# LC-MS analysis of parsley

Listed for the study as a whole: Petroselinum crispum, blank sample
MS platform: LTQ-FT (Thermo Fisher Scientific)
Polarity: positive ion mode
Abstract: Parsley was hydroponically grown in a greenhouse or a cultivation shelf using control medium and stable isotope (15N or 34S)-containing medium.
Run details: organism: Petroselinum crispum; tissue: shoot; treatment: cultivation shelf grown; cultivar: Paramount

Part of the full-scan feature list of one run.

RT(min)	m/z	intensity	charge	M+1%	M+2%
47.35	681.261	1.8e4	1	33	-
47.39	613.864	1.5e4	-	-	-
47.42	469.232	8.7e4	1	15	-
47.42	807.323	7.9e4	1	27	-
47.42	321.084	6.7e4	-	-	-
47.42	954.489	5.4e4	1	40	-
47.42	507.188	3.6e4	-	-	-
47.42	677.185	3.3e4	-	-	-
47.42	544.301	2.8e4	-	-	-
47.42	491.214	1.6e4	-	-	-
47.42	564.234	1.5e4	-	-	-
47.42	990.375	1.5e4	1	90	-
47.46	514.290	5.1e4	1	18	-
47.46	462.237	4.3e4	1	21	-
47.46	452.122	3.8e4	1	19	-
47.46	496.192	2.5e4	2	40	-
47.46	572.333	2.2e4	-	-	-
47.46	303.106	1.7e4	-	-	-
47.52	646.225	4.4e4	-	-	-
47.52	656.159	4.1e4	-	-	-
47.52	661.274	3.4e4	-	-	-
47.56	661.295	5.9e4	-	-	-
47.56	641.320	5.9e4	-	-	-
47.56	647.182	4.5e4	-	-	-
47.60	108.501	1.1e5	-	-	-
47.60	130.236	8.5e4	-	-	-
47.60	216.503	6.0e4	-	-	-
47.60	187.310	5.1e4	-	-	-
47.60	326.332	4.4e4	2	55	-
47.60	162.607	3.8e4	-	-	-
47.60	145.366	3.2e4	-	-	-
47.64	216.612	1.3e5	3	53	-
47.64	552.473	3.7e4	-	-	-
47.64	526.164	3.6e4	-	-	-
47.64	690.584	3.5e4	-	-	-
47.64	163.106	2.6e4	-	-	-
47.64	217.501	2.2e4	-	-	-
47.64	270.888	2.1e4	-	-	-
47.68	650.956	1.1e5	-	-	-
47.68	641.299	1.1e5	-	-	-
47.68	656.183	1.0e5	-	-	-
47.68	661.317	1.0e5	-	-	-
47.68	646.203	1.0e5	-	-	-
47.68	217.616	9.9e4	3	26	-
47.68	641.261	8.7e4	-	-	-
47.68	656.230	8.3e4	-	-	-
47.68	646.157	8.3e4	-	-	-
47.68	641.279	8.0e4	-	-	-
47.68	661.339	7.3e4	-	-	-
47.68	130.155	7.0e4	-	-	-
47.68	162.980	6.6e4	-	-	-
47.68	130.074	6.6e4	-	-	-
47.68	657.226	6.4e4	-	-	-
47.68	130.476	6.3e4	-	-	-
47.68	641.246	5.6e4	-	-	-
47.68	654.313	5.2e4	-	-	-
47.68	130.314	4.6e4	-	-	-
47.68	162.982	4.6e4	-	-	-
47.68	648.027	4.5e4	-	-	-
47.68	526.146	4.1e4	-	-	-
47.68	130.277	3.8e4	-	-	-
47.68	1120.599	3.6e4	-	-	-
47.68	959.668	3.5e4	-	-	-
47.68	614.739	3.3e4	-	-	-
47.68	100.450	3.3e4	-	-	-
47.68	650.977	3.3e4	3	87	-
47.68	1127.629	3.1e4	-	-	-
47.68	1124.103	3.0e4	-	-	-
47.68	673.217	2.9e4	-	-	-
47.68	612.643	2.9e4	-	-	-
47.68	1122.348	2.9e4	-	-	-
47.68	502.234	2.7e4	-	-	-
47.68	650.942	2.6e4	3	152	-
47.68	409.229	2.6e4	-	-	-
47.68	1125.863	2.5e4	-	-	-
47.68	736.599	2.4e4	-	-	-
47.68	155.445	2.3e4	-	-	-
47.68	650.911	2.1e4	2	72	-
47.68	518.461	2.1e4	-	-	-
47.68	650.886	2.0e4	2	107	-
47.68	145.415	2.0e4	-	-	-
47.68	652.225	2.0e4	-	-	-
47.68	482.100	1.9e4	-	-	-
47.68	480.489	1.8e4	-	-	-
47.68	615.791	1.7e4	-	-	-
47.68	651.410	1.7e4	-	-	-
47.68	520.337	1.6e4	-	-	-
47.68	651.431	1.6e4	-	-	-
47.71	650.194	1.3e5	-	-	-
47.71	652.200	1.3e5	1	35	21
47.71	216.614	1.2e5	3	38	-
47.71	118.871	1.2e5	-	-	-
47.71	217.278	1.1e5	-	-	-
47.71	217.173	1.0e5	-	-	-
47.71	118.904	9.7e4	-	-	-
47.71	324.833	8.3e4	-	-	-
47.71	216.943	8.0e4	-	-	-
47.71	100.497	7.9e4	-	-	-
47.71	360.501	7.7e4	-	-	-
47.71	217.276	7.5e4	-	-	-
47.71	297.005	7.0e4	-	-	-
47.71	360.863	6.9e4	-	-	-
47.71	100.473	6.7e4	-	-	-
47.71	217.616	6.6e4	3	39	-
47.71	645.191	6.5e4	-	-	-
47.71	216.941	6.3e4	-	-	-
47.71	100.474	6.0e4	-	-	-
47.71	100.521	6.0e4	-	-	-
47.71	324.828	5.6e4	-	-	-
47.71	118.938	5.6e4	-	-	-
47.71	108.502	5.4e4	-	-	-
47.71	661.374	5.3e4	-	-	-
47.71	155.388	5.0e4	-	-	-
47.71	171.079	4.7e4	-	-	-
47.71	562.951	4.7e4	-	-	-
47.71	162.604	4.5e4	-	-	-
47.71	296.833	4.5e4	3	74	-
47.71	171.009	4.5e4	-	-	-
47.71	359.887	4.4e4	-	-	-
47.71	649.176	4.3e4	-	-	-
47.71	186.813	4.3e4	-	-	-
47.71	155.331	4.3e4	-	-	-
47.71	171.160	4.2e4	-	-	-
47.71	843.091	4.2e4	-	-	-
47.71	296.588	4.2e4	-	-	-
47.71	439.658	4.2e4	-	-	-
47.71	649.946	4.1e4	-	-	-
47.71	962.237	4.1e4	-	-	-
47.71	964.819	4.1e4	-	-	-
47.71	100.545	3.9e4	-	-	-
47.71	324.335	3.9e4	-	-	-
47.71	440.117	3.9e4	-	-	-
47.71	517.715	3.9e4	-	-	-
47.71	658.247	3.8e4	-	-	-
47.71	360.742	3.7e4	-	-	-
47.71	661.394	3.7e4	-	-	-
47.71	561.193	3.7e4	-	-	-
47.71	641.227	3.7e4	-	-	-
47.71	145.417	3.6e4	-	-	-
47.71	360.621	3.5e4	-	-	-
47.71	297.087	3.5e4	-	-	-
47.71	118.872	3.3e4	-	-	-
47.71	162.543	3.2e4	-	-	-
47.71	145.266	3.1e4	-	-	-
47.71	216.500	3.1e4	-	-	-
47.71	262.292	3.0e4	-	-	-
47.71	967.416	3.0e4	-	-	-
47.71	652.218	2.9e4	-	-	-
47.71	118.671	2.8e4	-	-	-
47.71	560.318	2.8e4	-	-	-
47.71	652.214	2.8e4	-	-	-
47.71	262.129	2.8e4	-	-	-
47.71	100.425	2.7e4	-	-	-
47.71	145.316	2.7e4	-	-	-
47.71	650.761	2.7e4	-	-	-
47.71	100.449	2.6e4	-	-	-
47.71	360.809	2.6e4	-	-	-
47.71	118.772	2.5e4	-	-	-
47.71	563.834	2.5e4	-	-	-
47.71	1381.084	2.5e4	-	-	-
47.71	441.966	2.5e4	-	-	-
47.71	130.557	2.5e4	-	-	-
47.71	171.133	2.5e4	-	-	-
47.71	262.456	2.4e4	-	-	-
47.71	650.906	2.3e4	2	67	-
47.71	650.880	2.3e4	2	96	-
47.71	171.106	2.2e4	-	-	-
47.71	155.365	2.2e4	-	-	-
47.71	171.064	2.2e4	-	-	-
47.71	649.121	2.1e4	-	-	-
47.71	650.895	2.1e4	2	97	-
47.71	155.343	2.1e4	-	-	-
47.71	481.132	2.1e4	-	-	-
47.71	262.294	2.1e4	-	-	-
47.71	650.858	2.1e4	2	118	-
47.71	1104.884	2.1e4	-	-	-
47.71	653.202	2.0e4	-	-	-
47.71	655.107	2.0e4	-	-	-
47.71	675.748	2.0e4	-	-	-
47.71	100.569	2.0e4	-	-	-
47.71	296.751	2.0e4	-	-	-
47.71	652.229	2.0e4	-	-	-
47.71	520.714	2.0e4	-	-	-
47.71	841.119	1.9e4	-	-	-
47.71	650.891	1.9e4	2	105	-
47.71	650.870	1.9e4	2	96	-
47.71	296.670	1.9e4	-	-	-
47.71	647.250	1.9e4	-	-	-
47.71	520.463	1.9e4	-	-	-
47.71	360.127	1.9e4	-	-	-
47.71	483.072	1.8e4	-	-	-
47.71	650.875	1.8e4	2	104	-
47.71	519.210	1.8e4	-	-	-
47.71	145.516	1.8e4	-	-	-
47.74	297.251	7.3e4	-	-	-
47.74	118.738	5.6e4	-	-	-
47.74	648.138	4.1e4	-	-	-
47.74	519.118	4.1e4	-	-	-
47.74	155.321	4.0e4	-	-	-
47.74	649.960	3.8e4	-	-	-
